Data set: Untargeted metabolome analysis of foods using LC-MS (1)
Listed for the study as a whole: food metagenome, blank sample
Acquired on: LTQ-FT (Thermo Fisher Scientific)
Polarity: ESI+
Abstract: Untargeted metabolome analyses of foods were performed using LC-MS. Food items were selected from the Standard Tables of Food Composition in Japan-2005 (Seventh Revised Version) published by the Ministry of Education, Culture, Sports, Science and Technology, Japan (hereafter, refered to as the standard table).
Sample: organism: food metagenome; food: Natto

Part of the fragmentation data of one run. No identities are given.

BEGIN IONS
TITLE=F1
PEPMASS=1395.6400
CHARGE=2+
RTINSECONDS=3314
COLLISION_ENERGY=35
1999.5900 8
1993.6183 15
1991.1722 4
1989.7538 100
1982.5696 13
1978.1437 3
1974.7557 24
1972.6190 9
1971.1067 7
1968.6755 45
1962.5393 5
1958.4418 27
1946.8246 8
1944.8334 2
1919.3673 4
1899.5985 24
1888.0492 7
END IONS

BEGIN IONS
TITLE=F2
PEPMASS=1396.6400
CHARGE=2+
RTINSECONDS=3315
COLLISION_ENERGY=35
1995.8922 8
1993.9178 28
1992.5979 12
1990.3284 100
1984.4957 5
1976.1262 4
1972.6737 5
1971.7538 7
1966.1642 77
1964.9767 8
1964.3380 6
1956.6965 6
1949.7155 6
1947.5773 5
1946.4216 31
1941.1129 5
1937.1315 32
1936.5101 23
1929.6556 7
1928.8175 4
1926.5414 10
1918.0686 9
1892.8621 13
1876.2009 5
1856.6522 10
1804.4866 6
1763.9276 5
1736.7332 6
END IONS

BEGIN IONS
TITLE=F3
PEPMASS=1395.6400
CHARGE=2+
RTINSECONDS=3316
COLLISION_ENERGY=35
1996.7311 68
1995.5062 5
1988.0920 6
1986.7009 5
1981.3448 17
1978.8269 9
1977.4525 8
1975.9406 12
1969.0663 8
1957.6721 100
1952.9386 5
1947.1550 7
1941.9432 11
1938.5055 5
1931.7928 48
1925.4216 14
1920.8606 10
1919.9733 30
1918.7421 14
1911.0378 7
1900.4911 16
1896.1344 5
1893.7211 8
1892.6842 19
1880.3167 10
1741.7906 9
1725.9908 15
1658.9144 5
END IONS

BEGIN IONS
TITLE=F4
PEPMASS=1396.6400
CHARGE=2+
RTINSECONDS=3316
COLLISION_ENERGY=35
1999.1234 6
1996.6791 12
1993.8873 50
1991.2908 6
1990.3085 6
1988.6278 24
1986.5905 19
1979.5706 8
1973.7819 3
1968.5745 19
1966.6593 100
1963.4537 24
1961.6691 8
1959.4271 4
1950.3705 7
1940.8932 4
1919.9918 2
1899.7206 6
1898.3245 50
1880.4281 5
1859.5297 13
1858.6696 2
1857.5568 2
1817.3776 3
END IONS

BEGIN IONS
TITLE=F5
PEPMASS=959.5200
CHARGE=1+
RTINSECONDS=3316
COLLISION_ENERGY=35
946.2527 51
943.4268 27
942.0740 53
939.9600 37
939.1889 45
927.2053 95
891.2276 66
869.5984 66
843.8746 23
836.5033 25
829.5074 78
813.3886 20
751.5128 16
732.5266 26
678.7387 56
668.1598 24
666.6271 33
629.5153 35
569.2354 37
515.2937 20
510.0304 66
486.8011 100
474.3755 54
453.1265 43
449.2216 84
432.1962 45
386.0124 30
374.9445 32
END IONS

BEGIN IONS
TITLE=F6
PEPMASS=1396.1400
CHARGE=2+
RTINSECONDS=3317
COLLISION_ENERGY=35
1998.5133 16
1996.4850 16
1994.8376 7
1993.0826 100
1991.5917 33
1983.3446 11
1981.7976 8
1980.7789 9
1979.2677 11
1978.0721 15
1976.0857 6
1973.1439 5
1971.6359 4
1968.7853 5
1966.6996 13
1965.5642 18
1956.3446 7
1952.3351 4
1949.2389 4
1937.6422 9
1936.9276 14
1926.2030 7
1879.3820 4
1875.6042 12
1868.4760 5
1862.3889 6
1818.8514 12
1750.3434 8
END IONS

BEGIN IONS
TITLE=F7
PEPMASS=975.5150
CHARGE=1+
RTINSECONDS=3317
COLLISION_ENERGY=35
957.4656 26
943.2562 54
893.1845 19
877.3975 21
876.4340 21
866.4615 16
860.3005 30
844.4285 34
831.9335 18
828.4514 22
813.3683 23
812.7314 20
771.6556 23
767.8361 24
744.1036 19
686.6769 37
651.0475 26
633.1810 72
632.5370 27
615.2445 100
597.4876 24
588.8146 23
579.4794 22
457.2462 97
445.4692 22
439.4093 90
421.2894 24
321.1528 23
END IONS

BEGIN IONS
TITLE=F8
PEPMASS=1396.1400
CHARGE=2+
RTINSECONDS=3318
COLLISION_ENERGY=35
1995.5480 15
1993.1438 9
1988.5946 13
1986.3522 7
1985.3767 20
1981.8448 17
1979.7535 8
1976.0387 37
1971.5162 8
1970.2263 26
1968.4960 31
1964.0178 5
1962.1063 100
1960.6158 17
1958.9283 27
1955.8148 11
1943.2794 19
1933.0486 53
1922.9524 24
1922.2623 29
1913.3367 56
1903.4064 11
1889.0277 30
1874.9739 7
1865.3352 7
1851.3361 6
1802.6135 27
1694.8018 6
END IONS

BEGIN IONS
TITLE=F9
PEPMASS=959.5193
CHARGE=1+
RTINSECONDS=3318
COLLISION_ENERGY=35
951.3229 50
942.6216 56
930.3414 44
906.0447 100
863.0414 24
852.1942 25
845.5004 21
842.2242 75
837.5994 32
829.3853 21
811.3430 23
803.5234 35
795.4567 42
782.1578 32
780.3466 25
742.5253 20
733.2378 34
723.2872 37
716.6580 27
700.1689 21
698.5197 25
696.2684 24
682.6461 30
674.1856 22
672.2275 31
632.8071 25
463.2733 30
362.3622 24
END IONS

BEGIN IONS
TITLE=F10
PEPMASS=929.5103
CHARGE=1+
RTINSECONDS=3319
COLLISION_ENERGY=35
916.9574 42
893.5176 45
858.4138 100
854.6356 30
834.5899 24
818.8265 42
814.8284 29
814.2056 50
798.4493 45
797.6006 96
793.9536 48
764.3405 38
727.2199 71
718.0007 29
713.4131 37
711.0832 21
687.3934 24
685.5551 21
677.3753 23
632.8223 68
623.3886 34
599.4427 69
578.6539 67
572.4498 55
554.2479 40
520.8942 24
423.2709 27
392.3994 51
END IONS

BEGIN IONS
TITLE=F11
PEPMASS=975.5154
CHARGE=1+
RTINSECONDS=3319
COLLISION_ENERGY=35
867.0173 30
860.5394 57
858.9827 30
844.4276 100
831.8966 40
809.2604 36
795.7294 27
794.1174 28
776.5663 58
773.5576 38
772.8099 93
748.7417 40
743.5250 33
742.3692 39
718.4611 31
709.2871 35
697.5589 31
696.4876 27
685.3780 47
659.4960 27
643.1184 35
633.3234 73
615.3741 26
574.9985 36
567.5361 42
523.8404 35
498.4433 27
494.9462 72
END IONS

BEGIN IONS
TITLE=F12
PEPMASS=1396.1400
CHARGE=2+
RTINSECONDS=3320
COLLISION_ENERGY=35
1998.2086 6
1996.7108 9
1993.1063 10
1990.7009 26
1986.6760 58
1984.7946 21
1981.3153 7
1980.1975 100
1977.8689 8
1975.5575 7
1972.2961 9
1961.9456 44
1958.6252 13
1955.6355 24
1951.6829 7
1940.3063 10
1934.5022 9
1925.8221 22
1922.8290 9
1917.4227 7
1915.0258 8
1905.4592 28
1903.7260 11
1893.7126 36
1892.4700 17
1884.8446 9
1875.9364 35
1834.4045 13
END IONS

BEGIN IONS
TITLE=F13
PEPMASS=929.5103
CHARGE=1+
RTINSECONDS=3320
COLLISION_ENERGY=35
914.3821 12
911.5879 61
893.6062 18
882.8708 10
856.2647 13
798.6721 11
797.3876 8
762.2979 10
756.6827 9
749.0767 19
743.2639 13
731.6139 42
724.3381 23
685.5499 10
683.3907 9
673.5640 11
661.4807 11
605.2868 7
599.3807 59
583.5431 12
581.3901 100
580.1370 18
573.3836 24
555.3390 14
488.4470 12
486.0684 9
441.3272 20
423.4284 72
END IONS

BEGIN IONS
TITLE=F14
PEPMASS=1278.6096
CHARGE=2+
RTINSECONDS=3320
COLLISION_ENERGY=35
1998.0995 22
1996.8015 16
1993.7214 13
1990.0989 50
1985.1244 13
1979.7454 15
1978.4667 40
1974.3846 11
1973.3181 36
1972.5867 37
1968.6418 17
1967.7639 17
1966.5721 13
1964.2772 8
1962.9276 100
1957.0238 20
1954.8107 11
1953.0428 42
1945.6837 37
1942.9371 31
1933.5153 10
1928.3429 30
1925.8202 67
1921.6696 22
1919.5671 10
1890.0642 11
1806.7872 18
1740.4280 32
END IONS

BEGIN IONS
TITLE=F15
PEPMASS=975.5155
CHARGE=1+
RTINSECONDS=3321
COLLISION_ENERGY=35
957.4066 20
942.0733 100
872.9884 41
870.6275 19
862.3121 14
856.6751 16
846.5535 12
844.2718 24
843.2413 18
831.5114 19
818.0145 29
813.0308 33
793.8406 18
787.7454 12
772.2983 22
749.0574 24
748.4551 15
746.3782 12
744.7396 13
728.2529 16
696.4970 16
684.6412 14
645.3158 14
643.2691 26
557.5056 21
555.5294 12
381.4263 12
291.2642 12
END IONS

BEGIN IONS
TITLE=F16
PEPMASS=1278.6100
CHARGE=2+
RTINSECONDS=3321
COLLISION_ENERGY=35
1992.7477 100
1991.2562 2
1990.5480 3
1987.2625 3
1984.4465 2
1983.0887 4
1974.6036 53
1973.7994 2
1972.0936 16
1970.4366 3
1965.6744 71
1961.5588 14
1959.5087 15
1957.6661 5
1948.9353 11
1941.2433 13
1935.8976 4
1934.8817 4
1930.8239 10
1927.8292 5
1921.4850 6
1915.4465 9
1910.0416 4
1890.3676 9
1884.6603 3
1879.3021 10
1834.6877 3
1726.0148 3
END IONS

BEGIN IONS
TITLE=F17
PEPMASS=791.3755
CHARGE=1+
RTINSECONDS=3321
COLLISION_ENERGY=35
773.1732 5
626.4172 15
557.3645 10
529.1417 100
511.2802 8
501.2334 28
484.2375 8
410.2175 13
382.0961 22
337.0324 10
295.1302 2
263.1377 18
234.9435 3
END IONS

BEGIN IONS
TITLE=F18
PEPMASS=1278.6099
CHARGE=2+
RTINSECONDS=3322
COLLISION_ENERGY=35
1999.5437 7
1994.4807 100
1992.1158 37
1987.6956 14
1980.9784 12
1977.3655 35
1973.6776 10
1967.1873 67
1965.8777 39
1962.2704 9
1956.4817 29
1951.2053 42
1949.0294 7
1946.7195 23
1945.4031 53
1944.1960 42
1942.4584 16
1937.7435 11
1931.6038 13
1923.0138 11
1916.9357 32
1910.0793 8
1907.1198 11
1902.4172 9
1889.6448 6
1864.2218 7
1851.9241 84
1834.3865 46
END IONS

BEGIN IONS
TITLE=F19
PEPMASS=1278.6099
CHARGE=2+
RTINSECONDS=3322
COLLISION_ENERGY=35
1999.3811 21
1997.3910 24
1992.0067 11
1990.9799 12
1989.5885 9
1982.9186 28
1976.4835 44
1974.9088 4
1966.3607 7
1962.1410 5
1956.0240 31
1953.0658 5
1947.8938 7
1930.7473 7
1929.2750 7
1925.6482 5
1919.8168 27
1915.6824 5
1910.4304 5
1905.0487 71
1899.3024 78
1897.7357 4
1895.0276 14
1882.4301 69
1871.2614 31
1853.9867 7
1841.9856 100
1772.3708 16
END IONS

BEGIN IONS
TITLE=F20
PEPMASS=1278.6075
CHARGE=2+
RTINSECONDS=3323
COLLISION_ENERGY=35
1995.3224 13
1990.4167 10
1989.2467 100
1987.7679 74
1981.8811 7
1979.1580 21
1972.3969 7
1966.8146 11
1965.6825 12
1952.8373 10
1951.8987 10
1950.0697 14
1941.7595 27
1934.6843 17
1930.3387 21
1926.5961 7
1924.2701 16
1922.7697 31
1906.2704 18
1905.0724 8
1903.0006 19
1897.9056 8
1891.0927 20
1870.8539 13
1869.6257 11
1866.8180 54
1820.0637 16
1756.4905 8
END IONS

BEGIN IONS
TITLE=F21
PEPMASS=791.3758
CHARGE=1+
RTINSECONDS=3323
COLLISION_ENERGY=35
773.0962 2
658.7755 2
626.4437 13
608.2625 3
557.2205 5
529.2161 100
511.2034 6
501.2350 32
484.3256 6
483.3991 3
410.2473 12
382.1282 26
364.1704 2
337.1215 11
267.1609 3
263.1495 17
END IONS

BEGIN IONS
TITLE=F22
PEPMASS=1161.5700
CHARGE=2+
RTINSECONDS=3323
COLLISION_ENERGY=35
1999.8068 5
1998.8073 17
1995.3381 30
1993.9381 10
1990.6985 7
1979.7982 10
1974.6254 6
1970.2693 16
1966.3762 16
1965.6727 5
1964.5262 100
1958.7330 6
1957.7616 6
1956.2341 75
1952.0951 38
1949.5060 9
1943.5043 17
1937.3092 14
1934.6932 10
1933.6119 5
1926.7356 22
1925.0231 14
1923.6263 15
1920.3168 7
1919.4910 15
1879.8181 6
1862.8683 24
1802.4128 39
END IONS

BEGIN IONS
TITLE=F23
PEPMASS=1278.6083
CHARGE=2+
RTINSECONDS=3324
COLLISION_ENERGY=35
1999.2052 33
1997.1451 17
1995.9412 35
1991.7615 14
1988.8644 85
1986.5800 22
1985.2552 7
1984.0154 56
1981.6449 13
1978.3995 25
1971.6198 18
1960.1127 28
1957.7775 19
1951.2086 100
1948.0680 25
1943.8430 16
1924.4221 51
1920.3381 39
1900.3256 17
1897.1927 20
1891.4081 7
1888.5359 15
1881.7062 35
1871.2284 16
1864.0150 24
1813.0603 20
1758.5614 10
1677.0966 10
END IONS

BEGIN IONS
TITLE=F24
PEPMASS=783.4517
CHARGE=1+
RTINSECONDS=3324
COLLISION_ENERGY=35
773.3148 22
772.0935 52
771.4294 100
767.5006 19
760.9175 60
755.6575 17
741.3577 71
739.1496 22
711.5618 31
705.6381 23
676.1564 22
665.9348 37
664.0670 17
660.8254 29
652.4067 64
651.2033 27
650.2000 24
649.3885 19
619.6198 62
605.9955 44
554.7636 26
505.1437 26
495.6981 31
487.9382 44
468.4099 17
445.0815 17
432.4373 28
394.1111 44
END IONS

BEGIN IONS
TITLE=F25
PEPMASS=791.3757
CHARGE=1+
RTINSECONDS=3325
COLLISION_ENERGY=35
773.3011 3
626.3510 12
557.2650 6
529.2153 100
511.2025 8
501.1934 30
484.1559 10
483.0608 3
410.2491 11
382.1831 26
337.1521 9
295.0687 3
263.1739 14
END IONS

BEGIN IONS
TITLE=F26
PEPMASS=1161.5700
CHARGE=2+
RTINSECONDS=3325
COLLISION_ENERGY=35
1997.3065 89
1995.6754 6
1993.8658 92
1991.8289 6
1987.5750 4
1985.5905 5
1982.1516 39
1980.0985 86
1975.7616 75
1974.5895 35
1973.1752 5
1958.8005 29
1954.2458 6
1952.5984 6
1943.5253 22
1942.5569 9
1941.4436 5
1937.6096 5
1933.1356 8
1916.8040 4
1910.5251 22
1906.5428 7
1902.3632 15
1888.0536 100
1843.7372 6
1627.6163 8
1626.8893 5
1312.1057 6
END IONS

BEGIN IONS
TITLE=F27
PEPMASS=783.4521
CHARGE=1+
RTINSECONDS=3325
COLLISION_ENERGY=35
767.1058 18
765.2112 81
739.4444 32
725.5117 18
720.2653 57
708.6552 15
674.7064 17
672.7006 40
672.0693 27
661.3058 28
660.5541 18
653.7930 24
651.4378 100
633.2650 16
617.2399 83
602.3508 17
588.6761 18
580.4368 23
557.4697 21
553.8436 29
524.3871 13
505.3461 16
504.4838 91
461.4245 19
425.7192 14
397.0247 13
376.0270 14
217.9619 28
END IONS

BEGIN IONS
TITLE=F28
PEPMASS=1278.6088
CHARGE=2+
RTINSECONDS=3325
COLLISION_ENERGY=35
1996.3878 12
1995.3317 100
1992.7550 48
1991.3988 11
1990.6594 36
1980.1707 10
1978.8000 7
1977.0149 28
1974.8458 8
1972.6947 83
1968.4913 30
1966.8235 47
1964.5814 59
1960.1029 16
1949.4119 21
1943.0331 8
1925.3324 42
1908.8035 22
1899.0178 36
1884.8163 20
1878.7325 13
1873.8240 9
1859.2648 37
1858.1711 9
1787.7375 10
1787.0795 14
1779.7062 7
1752.1190 16
END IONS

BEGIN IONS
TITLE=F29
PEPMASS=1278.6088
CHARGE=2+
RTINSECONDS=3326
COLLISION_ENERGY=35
1999.6305 12
1996.8699 18
1995.6915 14
1995.0360 9
1984.2942 42
1976.5250 7
1973.2074 9
1969.8259 26
1966.4674 7
1963.8051 19
1961.1746 20
1954.2128 12
1950.8181 78
1946.1389 86
1943.2704 68
1930.5863 15
1923.8158 11
1914.6692 51
1898.2692 40
1897.4237 28
1893.0958 100
1872.1801 49
1869.4159 13
1859.9246 29
1824.3859 17
1796.8270 8
1782.0924 17
1681.2867 9
END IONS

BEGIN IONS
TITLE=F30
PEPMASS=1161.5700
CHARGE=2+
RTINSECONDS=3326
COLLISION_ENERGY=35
1992.7780 7
1990.0770 31
1988.6956 7
1985.1223 75
1982.3385 78
1980.9788 23
1979.8285 13
1976.2469 15
1974.4181 7
1972.2618 100
1965.3251 7
1963.4044 9
1958.8846 8
1956.2805 19
1954.5460 9
1948.9607 11
1943.5261 6
1938.9283 9
1932.9296 59
1924.3563 4
1917.6063 9
1916.7946 33
1902.2429 44
1901.5031 43
1899.5563 13
1875.5372 6
1821.2230 6
1817.3195 21
END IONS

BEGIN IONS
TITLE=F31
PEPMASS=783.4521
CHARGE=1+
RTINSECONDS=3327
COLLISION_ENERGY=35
769.3955 25
765.4509 97
764.1621 50
747.4727 30
740.2044 26
724.5448 19
717.7409 30
708.4286 21
707.0853 20
704.2322 41
682.1677 82
672.4852 51
652.3207 36
651.4272 100
637.4229 35
636.4067 41
617.4594 35
616.1281 25
600.7693 52
591.0295 41
588.0018 22
568.2951 39
552.3221 25
542.5558 20
538.0524 35
521.3661 20
489.4780 24
443.3077 33
END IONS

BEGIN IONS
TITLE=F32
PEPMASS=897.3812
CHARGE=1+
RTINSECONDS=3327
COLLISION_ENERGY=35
879.1271 33
874.7671 9
869.8780 7
853.0972 7
837.4131 4
831.5659 14
827.1444 6
774.9833 4
768.4128 6
748.6038 5
738.7505 5
732.2228 7
719.1052 4
716.2375 100
705.9799 5
704.0901 4
652.8255 6
645.2919 15
644.4463 8
635.6546 5
633.3104 4
606.7663 4
588.2364 20
570.2340 5
554.4616 5
514.4318 4
505.5668 5
475.1592 5
END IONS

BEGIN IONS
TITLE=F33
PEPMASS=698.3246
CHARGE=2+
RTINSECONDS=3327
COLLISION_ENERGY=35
894.8874 19
859.8940 25
844.1371 15
768.4059 19
758.1943 23
680.1967 100
679.5193 16
667.4415 18
663.9134 39
662.2930 41
644.7552 27
632.3904 41
628.8319 15
585.1741 16
584.2739 31
567.3880 16
566.7343 15
548.4170 29
532.3812 40
514.3196 24
475.2681 18
431.4984 30
428.1118 18
405.3026 23
378.7617 26
335.7136 44
303.2082 26
265.2148 16
END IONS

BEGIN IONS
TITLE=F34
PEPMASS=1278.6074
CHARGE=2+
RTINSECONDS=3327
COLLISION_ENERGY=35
1998.9366 36
1997.1062 16
1996.2655 39
1993.6820 44
1989.1903 93
1987.3625 23
1982.5297 52
1981.5072 26
1980.0880 76
1974.3995 63
1972.1018 16
1970.6566 17
1969.7611 64
1965.0310 31
1955.1107 22
1952.1151 15
1951.3734 100
1950.0631 21
1948.2678 65
1945.2499 16
1942.9988 25
1939.4650 17
1937.4254 80
1918.4944 32
1915.5979 14
1906.1136 18
1888.9564 25
1885.8517 51
END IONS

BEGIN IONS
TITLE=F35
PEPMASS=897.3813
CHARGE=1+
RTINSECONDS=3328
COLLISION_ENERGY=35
882.0982 43
879.5028 83
878.5088 68
833.2995 19
826.6879 51
793.1097 27
783.7456 31
777.4034 18
775.1483 38
765.4020 100
750.6331 21
733.6714 19
732.9240 23
731.7392 18
692.3655 26
680.5929 21
677.4582 26
675.3273 21
667.2235 17
647.4797 27
603.6456 19
592.8112 31
591.5639 24
584.6549 29
578.5070 19
425.3736 20
404.1614 16
338.2405 20
END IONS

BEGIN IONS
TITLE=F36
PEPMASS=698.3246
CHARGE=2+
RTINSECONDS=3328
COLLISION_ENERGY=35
1141.5051 32
1116.7045 43
1115.6057 60
973.2029 31
956.5453 64
888.4855 41
871.1890 53
859.2677 93
831.6549 78
822.7305 32
772.9386 37
765.2578 99
764.4597 51
717.5540 37
680.2053 45
679.4293 47
669.6740 44
651.1453 30
634.4251 60
630.3610 67
629.3835 30
625.8757 31
582.5137 79
581.4203 33
567.3738 43
550.2636 33
475.2752 100
436.2722 42
END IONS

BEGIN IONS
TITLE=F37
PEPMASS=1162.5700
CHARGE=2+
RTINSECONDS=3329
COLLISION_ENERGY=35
1996.2352 10
1995.0399 9
1993.0564 6
1991.2418 3
1990.3524 4
1989.4445 5
1985.9052 3
1983.6907 7
1979.8971 6
1976.8367 21
1974.7218 100
1967.8082 17
1963.7771 5
1959.6459 3
1944.5370 3
1940.6066 2
1932.2643 7
1930.8417 3
1924.5682 34
1919.4470 6
1909.0052 5
1886.2792 3
1840.1959 3
1826.0114 3
1818.7294 3
1815.5393 3
1628.0670 3
END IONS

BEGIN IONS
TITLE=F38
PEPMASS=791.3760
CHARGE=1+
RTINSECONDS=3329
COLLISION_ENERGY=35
774.4390 2
773.8168 2
627.3420 7
626.2763 9
558.0444 5
557.2056 4
530.2394 35
529.1817 100
512.2718 6
511.1114 5
502.2980 16
501.1086 22
485.3105 3
484.2417 7
411.2738 2
410.2195 10
383.1481 5
382.1163 30
338.3011 3
337.1653 9
264.1765 4
263.2018 15
234.9579 2
END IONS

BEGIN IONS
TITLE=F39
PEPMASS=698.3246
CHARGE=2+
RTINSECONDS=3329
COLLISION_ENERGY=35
1012.1138 30
944.5544 25
908.7271 24
872.9018 17
826.9993 29
825.9129 16
822.1840 44
783.6506 23
769.7435 18
734.6231 26
713.9836 21
681.2582 22
680.1161 72
676.9470 17
661.3759 33
643.2035 22
627.4145 24
582.7187 100
581.4580 31
568.5143 18
556.6625 23
552.4730 18
533.1597 37
517.2610 28
494.1650 31
476.4125 23
454.2812 18
348.3858 18
END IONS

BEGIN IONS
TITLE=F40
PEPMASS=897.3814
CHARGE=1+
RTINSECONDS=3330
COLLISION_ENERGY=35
888.1214 48
878.2780 52
875.6717 43
860.8056 26
851.5660 37
827.5917 49
822.8889 29
819.6153 25
784.4688 35
778.9935 99
766.7473 29
765.7510 40
748.7672 52
732.8322 100
730.4836 79
724.6797 51
723.3184 42
716.3244 70
680.2511 28
678.4067 32
665.3060 30
663.7204 55
618.7945 26
617.1934 37
615.8748 88
590.5112 38
541.4234 32
378.1473 27
END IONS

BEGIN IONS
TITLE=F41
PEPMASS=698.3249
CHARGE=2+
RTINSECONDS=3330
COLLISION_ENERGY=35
1023.2111 26
985.3432 21
944.5859 19
908.6672 20
888.5997 28
833.5889 34
802.6693 19
792.8712 19
765.4993 47
743.7542 31
688.8787 55
682.1472 18
680.2471 100
667.2293 34
654.3744 30
641.4866 27
632.1968 39
629.8703 34
567.4839 22
566.4548 33
533.2702 24
531.9890 19
519.8470 23
492.0392 21
475.3471 31
352.1414 36
347.1417 25
250.8483 19
END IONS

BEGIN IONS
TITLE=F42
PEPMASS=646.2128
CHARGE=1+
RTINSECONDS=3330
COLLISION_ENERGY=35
629.3006 54
628.1619 25
611.2808 27
610.3275 16
593.2390 5
565.3521 4
531.3900 4
515.1880 4
398.0573 4
380.2349 7
379.0844 8
377.0488 27
376.0583 38
361.1221 4
359.0543 12
358.0612 28
341.0889 32
340.0540 35
330.1621 7
322.2111 6
314.2227 13
313.1157 18
272.1571 51
271.0362 100
233.2400 4
232.1270 16
215.1081 13
214.0498 46
END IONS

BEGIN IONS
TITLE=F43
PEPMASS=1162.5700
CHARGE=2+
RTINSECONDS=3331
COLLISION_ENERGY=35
1998.8792 9
1996.3888 7
1991.3163 100
1985.1667 13
1982.7297 5
1981.5236 28
1980.4596 18
1979.1273 5
1977.1124 13
1975.5099 44
1973.4519 19
1972.5922 52
1967.6506 11
1962.1902 12
1956.0823 27
1953.2538 8
1952.2976 42
1938.9879 12
1932.2990 8
1928.9122 7
1919.6970 44
1918.6940 35
1891.8118 10
1871.9659 5
1844.2849 15
1841.9991 46
1755.0009 9
1628.0546 8
END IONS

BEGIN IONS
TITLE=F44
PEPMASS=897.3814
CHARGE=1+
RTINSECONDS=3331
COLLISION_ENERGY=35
880.4493 8
879.1880 13
832.2456 2
782.6700 3
767.4837 6
749.3550 3
733.3171 2
732.2184 3
724.1785 3
717.2337 20
716.1816 100
646.2250 5
645.1605 18
589.2737 3
588.1672 22
475.1794 4
END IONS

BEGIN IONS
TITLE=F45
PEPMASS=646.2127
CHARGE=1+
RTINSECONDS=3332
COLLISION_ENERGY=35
629.2460 47
628.2394 12
611.2457 23
610.1472 5
593.2245 6
565.1077 4
557.3527 4
398.3206 4
380.2329 5
379.2540 7
377.1517 30
376.0795 40
359.1858 13
358.1033 26
341.1425 33
340.0673 28
330.9102 3
329.8326 5
321.9773 6
314.0563 18
313.0986 21
295.1711 4
272.1732 74
271.0504 100
233.2043 6
232.1252 11
215.0810 17
214.0421 31
END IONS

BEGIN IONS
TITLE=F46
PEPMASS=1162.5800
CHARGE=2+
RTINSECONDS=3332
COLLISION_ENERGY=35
1999.8759 2
1999.0311 19
1993.0653 4
1987.4545 5
1985.5975 22
1981.7760 31
1976.3131 100
1970.7371 2
1962.6906 7
1959.5715 9
1955.9669 4
1955.2673 4
1953.0046 5
1948.9427 9
1947.4899 37
1937.6643 2
1924.8479 10
1923.5509 3
1917.6425 8
1908.4495 3
1898.7313 3
1888.3795 17
1851.0535 2
1840.5219 2
1806.0695 13
END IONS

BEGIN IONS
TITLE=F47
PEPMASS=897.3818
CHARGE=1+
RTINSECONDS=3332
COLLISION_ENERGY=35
862.9044 39
859.4590 38
840.5413 55
831.9431 33
828.3661 44
824.9934 26
823.7717 29
808.6904 54
798.1310 43
782.4514 83
775.7391 45
767.1810 60
766.0615 100
764.8049 69
749.4362 33
738.4833 34
715.9826 24
693.6216 41
686.6639 45
672.4543 33
635.4241 30
619.4520 43
578.9213 37
570.2416 25
506.5887 32
470.2830 27
434.2568 26
308.1460 26
END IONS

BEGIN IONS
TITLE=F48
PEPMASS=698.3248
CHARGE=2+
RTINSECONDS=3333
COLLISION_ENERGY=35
982.6927 17
982.0411 17
946.1996 15
908.6275 47
851.8981 25
832.2112 19
826.9987 21
820.1717 17
807.5507 14
806.6337 15
790.9055 25
764.8950 24
680.3599 55
663.5045 13
655.1396 41
643.7609 23
632.4871 20
631.5284 13
627.2523 14
583.3875 21
582.5374 100
567.2043 37
556.6163 14
542.0817 31
532.9863 22
526.9482 12
475.3121 17
468.0386 13
END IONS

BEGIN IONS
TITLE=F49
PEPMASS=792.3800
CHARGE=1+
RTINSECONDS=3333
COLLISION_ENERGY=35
774.3670 5
773.5306 2
759.5546 3
751.4000 4
627.3846 12
626.3680 9
609.4848 2
558.2492 3
557.3496 6
530.2700 65
529.1355 100
512.1193 3
511.1257 11
502.2382 6
501.2772 27
485.1755 5
484.1592 15
411.2888 7
410.3794 11
383.2253 7
382.1381 30
338.1534 4
337.0951 12
295.0686 2
267.1961 2
264.0924 5
263.1726 20
END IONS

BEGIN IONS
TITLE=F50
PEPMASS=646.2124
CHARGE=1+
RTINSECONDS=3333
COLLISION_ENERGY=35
628.2699 24
627.6187 6
610.2751 22
592.2203 5
582.2460 2
415.2139 5
397.2049 3
379.1891 10
376.1283 42
361.2422 3
358.1334 26
340.0769 41
337.0401 3
330.0820 3
322.1329 3
313.1110 18
312.0754 3
294.0920 2
271.1748 100
232.0654 14
214.1087 37
195.8045 2
END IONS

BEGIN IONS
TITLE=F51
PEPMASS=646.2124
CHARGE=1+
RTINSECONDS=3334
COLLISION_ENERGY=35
629.1620 26
628.1294 34
611.0905 19
610.1144 21
593.2533 4
592.2392 4
415.1288 4
397.1364 3
380.1948 6
379.1253 8
377.1855 10
376.0973 49
359.0412 6
358.0767 26
341.0063 14
340.0849 47
322.0389 3
316.3187 3
314.1485 7
313.1191 19
312.1504 6
295.1915 3
294.1186 3
272.1979 30
271.0792 100
232.1174 18
215.0919 6
214.0811 43
END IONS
